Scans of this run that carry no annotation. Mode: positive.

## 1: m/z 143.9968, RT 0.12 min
          mz       height
      84.960          100
     122.019           41
     120.023           35
     102.970           16
      97.007           11
     121.966            6

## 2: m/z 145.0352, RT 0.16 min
          mz       height
     122.019          100
      84.960           18
     121.966           13
      97.008            7

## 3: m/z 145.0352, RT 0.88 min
          mz       height
     122.019          100
      84.960           23
     118.065           17
      97.008           11
     121.966            4
      85.029            4
      86.097            3

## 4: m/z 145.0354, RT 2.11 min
          mz       height
     122.019          100
     121.966           16
      84.960           15
      97.008            8

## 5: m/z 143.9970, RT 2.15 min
          mz       height
      84.960          100
     122.019           64
     120.024           53
      97.007           24
     102.970           17
     121.966            9
     102.013            7
      72.081            6
      78.997            6

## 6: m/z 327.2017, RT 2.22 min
          mz       height
      89.060          100
     133.086           45
      70.065           14
     141.170            4

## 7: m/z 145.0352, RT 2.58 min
          mz       height
     122.019          100
     121.966           22
      84.960           10
      97.008            6

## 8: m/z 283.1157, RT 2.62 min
          mz       height
     283.114          100
      82.065           15
      84.081           13
     136.076            8
      53.999            6
     150.832            6

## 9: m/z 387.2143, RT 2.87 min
          mz       height
     387.214          100
      86.097           11
     342.390            9
      72.081            8
     380.273            7
      80.981            7
     290.358            7

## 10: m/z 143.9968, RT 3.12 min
          mz       height
     122.019          100
      84.960           99
     120.023           71
     121.966           34
      97.008           27
     102.970           16
     117.070           11
      78.997            8
     102.013            4
     103.054            4

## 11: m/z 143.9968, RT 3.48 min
          mz       height
     122.019          100
      84.960           70
     120.023           67
     121.966           34
      97.008           23
     102.970           12
     102.013            8
      62.929            8
      78.997            7
      60.958            3

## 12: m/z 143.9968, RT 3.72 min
          mz       height
     122.019          100
      84.960           64
     120.024           51
     121.966           33
      97.007           20
     102.970           12
      62.929            7
     103.956            7
      78.997            4
     104.008            4
     102.013            4
     120.965            3
     117.070            3

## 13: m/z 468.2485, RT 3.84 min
          mz       height
     344.172          100
     343.163           28
     285.159           12
     468.250            7
     180.232            6
     109.866            6
     118.010            5

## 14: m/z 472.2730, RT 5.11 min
          mz       height
      80.948          100
     449.258           93
     431.247           81
     432.252           19
     413.235           18
     450.262           10
     414.238            5
      91.079            4
      87.943            4

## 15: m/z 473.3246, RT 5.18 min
          mz       height
     473.324          100
      80.948           55
     263.456            8
     185.255            6
     169.361            6
     135.428            6
     108.777            6
     116.283            6

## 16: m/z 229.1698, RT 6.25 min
          mz       height
     229.169          100
     155.011            7
     140.154            5
      68.984            5

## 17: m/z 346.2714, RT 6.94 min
          mz       height
     346.272          100
     231.093            7

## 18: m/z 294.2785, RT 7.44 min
          mz       height
     294.278          100
      90.977            8
     171.807            6
      91.946            5

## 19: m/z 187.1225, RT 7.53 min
          mz       height
     187.123          100
      88.022           15
     122.965            4
     159.116            2
      83.086            2
      50.922            1

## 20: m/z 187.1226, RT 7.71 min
          mz       height
     187.123          100
      88.022           13
     122.965            4
     162.198            1

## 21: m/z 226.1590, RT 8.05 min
          mz       height
     226.159          100
      90.977           55
     159.826            6
      77.000            4

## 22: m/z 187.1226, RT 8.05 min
          mz       height
     187.123          100
      88.022           10
     122.964            6
      83.086            2
     145.980            2
     142.030            1
     136.065            1
      97.950            1
      87.029            1
      60.990            1

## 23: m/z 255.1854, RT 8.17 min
          mz       height
     255.186          100
     245.842            9
     248.965            8
     228.172            7
      77.067            6
      90.965            5

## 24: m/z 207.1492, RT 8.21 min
          mz       height
     115.964          100
     207.149           44
     133.974           28
     148.112           11
      84.960            8
     165.991            3
     184.002            3

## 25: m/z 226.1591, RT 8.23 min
          mz       height
     226.159          100
      90.977           46
     184.889            5
     190.025            4
     158.963            4
     161.115            4
      69.070            4

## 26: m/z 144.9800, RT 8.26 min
          mz       height
     121.966          100
      62.929           17
     103.955           13
     144.982            3

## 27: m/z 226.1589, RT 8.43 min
          mz       height
     226.159          100
      90.977           39
      69.070            6
     184.888            4
     158.965            4
     176.891            3
     171.939            3
     145.009            3

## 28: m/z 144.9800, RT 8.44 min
          mz       height
     121.966          100
      62.929           17
     103.956           13
     144.982            5

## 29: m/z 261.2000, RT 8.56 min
          mz       height
     202.160          100
     162.839           55
      89.982           54

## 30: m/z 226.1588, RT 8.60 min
          mz       height
     226.159          100
      90.977           38
     184.889            5
      55.055            4
      69.070            3
     132.826            3
     156.140            3
     184.198            3
     161.956            3
     170.120            3

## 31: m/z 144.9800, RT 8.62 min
          mz       height
     121.966          100
      62.929           21
     103.955           14
     144.982            4

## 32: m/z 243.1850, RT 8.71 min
          mz       height
     243.185          100
     184.889           13
     135.074            3

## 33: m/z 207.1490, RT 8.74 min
          mz       height
     115.964          100
     207.149           64
     133.974           27
     148.112           18
     184.001            9
     165.991            6
     156.991            4
     116.972            4
     106.065            3
     165.114            3
     190.097            3

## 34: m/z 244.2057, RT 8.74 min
          mz       height
     244.208          100
     233.899            5
     149.057            5
     167.011            4

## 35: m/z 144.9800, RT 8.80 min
          mz       height
     121.966          100
      62.929           20
     103.955           12
     144.982            5

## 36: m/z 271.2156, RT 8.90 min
          mz       height
     271.218          100
      76.028            5

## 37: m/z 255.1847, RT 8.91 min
          mz       height
     255.185          100
     203.201            2
     138.896            2
     225.990            2

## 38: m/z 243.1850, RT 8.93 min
          mz       height
     243.185          100
     184.889            4
     184.112            2
      94.086            2
      87.914            2

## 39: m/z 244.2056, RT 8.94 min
          mz       height
     244.208          100
     202.159            6
     186.221            5
     226.951            5
     106.999            5
     218.007            5

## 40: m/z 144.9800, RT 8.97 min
          mz       height
     121.966          100
      62.929           23
     103.956           14
     144.982            5
     120.965            4

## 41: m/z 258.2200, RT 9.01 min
          mz       height
      64.055          100
      50.939           85

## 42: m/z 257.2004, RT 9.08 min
          mz       height
     257.201          100
     198.126            4
     233.899            3
     173.989            3
      87.977            3
     141.118            3

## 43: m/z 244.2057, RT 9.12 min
          mz       height
     244.208          100
      88.579            5
     168.724            5
     126.702            5
     149.766            4
      52.085            4

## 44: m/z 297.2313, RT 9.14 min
          mz       height
     297.233          100
     233.900           26
     282.952            9
     141.095            7
     168.200            7
     125.913            7
      71.098            6

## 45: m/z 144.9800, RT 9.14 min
          mz       height
     121.966          100
      62.929           19
     103.956           14
     144.982            4

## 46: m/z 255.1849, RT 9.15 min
          mz       height
     255.185          100
     146.088            2
     212.975            2
      73.097            2

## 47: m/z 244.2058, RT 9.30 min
          mz       height
     244.208          100
     174.129            6
      94.890            6

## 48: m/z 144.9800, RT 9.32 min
          mz       height
     121.966          100
      62.929           20
     103.956           14
     144.982            4

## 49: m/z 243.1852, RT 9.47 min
          mz       height
     243.185          100
      66.962            3

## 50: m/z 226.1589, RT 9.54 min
          mz       height
     226.159          100
      68.076            3

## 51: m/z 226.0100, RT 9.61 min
          mz       height
      89.982          100
      91.054           92
      66.953           75

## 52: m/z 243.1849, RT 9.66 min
          mz       height
     243.185          100
      98.923            5
      77.000            4
      78.011            4

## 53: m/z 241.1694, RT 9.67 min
          mz       height
     241.170          100
     146.840            6
     136.819            6
     151.125            5
      54.027            5

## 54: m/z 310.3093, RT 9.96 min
          mz       height
     310.308          100
     246.977           40
     160.965           14
     142.955            8
     264.987            7
     176.818            4
     244.980            4
     245.982            4
     196.873            3
      56.076            3

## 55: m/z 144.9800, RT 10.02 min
          mz       height
     121.966          100
      62.929           18
     103.955           13

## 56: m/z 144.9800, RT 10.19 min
          mz       height
     121.966          100
      62.929           22
     103.955           13
     144.982            4

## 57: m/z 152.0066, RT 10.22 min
          mz       height
      88.004          100
      97.010           31
     115.964           29
      89.867           20

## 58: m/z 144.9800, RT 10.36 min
          mz       height
     121.966          100
      62.929           17
     103.955           13

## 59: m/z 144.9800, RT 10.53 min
          mz       height
     121.966          100
      62.930           21
     103.956           18
     144.982            3

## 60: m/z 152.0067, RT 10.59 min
          mz       height
      88.004          100
      97.009           58
     111.020           32
      89.002           17
      78.999           13
     115.964           11
     100.014           10
     138.981            9
     113.124            8
     109.904            8
     106.095            8
     139.065            8

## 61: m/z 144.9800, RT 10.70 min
          mz       height
     121.966          100
      62.929           18
     103.956           12

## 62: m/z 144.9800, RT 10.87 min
          mz       height
     121.966          100
      62.929           22
     103.956           12

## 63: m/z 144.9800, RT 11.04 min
          mz       height
     121.966          100
      62.929           20
     103.955           11

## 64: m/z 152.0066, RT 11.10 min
          mz       height
      88.004          100
      97.010           36
      85.103           17
      98.008           17
      59.913           13

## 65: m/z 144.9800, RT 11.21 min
          mz       height
     121.966          100
      62.929           11
     103.956           10

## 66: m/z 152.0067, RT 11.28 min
          mz       height
      88.004          100
      97.010           45
     123.878           12
     115.963           12

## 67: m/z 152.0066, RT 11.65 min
          mz       height
      88.004          100
      97.009           50
     100.014           17
     115.964           14
     124.087           12
     110.072           12
      89.002            9

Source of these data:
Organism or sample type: Rattus
Instrument: Q Exactive
Study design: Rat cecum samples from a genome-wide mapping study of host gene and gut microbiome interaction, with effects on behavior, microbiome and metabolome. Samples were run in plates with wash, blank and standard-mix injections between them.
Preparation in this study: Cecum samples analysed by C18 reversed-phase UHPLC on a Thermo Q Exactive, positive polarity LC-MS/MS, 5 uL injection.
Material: cecum
Method: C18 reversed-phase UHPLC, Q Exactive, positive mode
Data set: SEED - Rat Cecum
Tags: SEED, CMI, rat, cecum
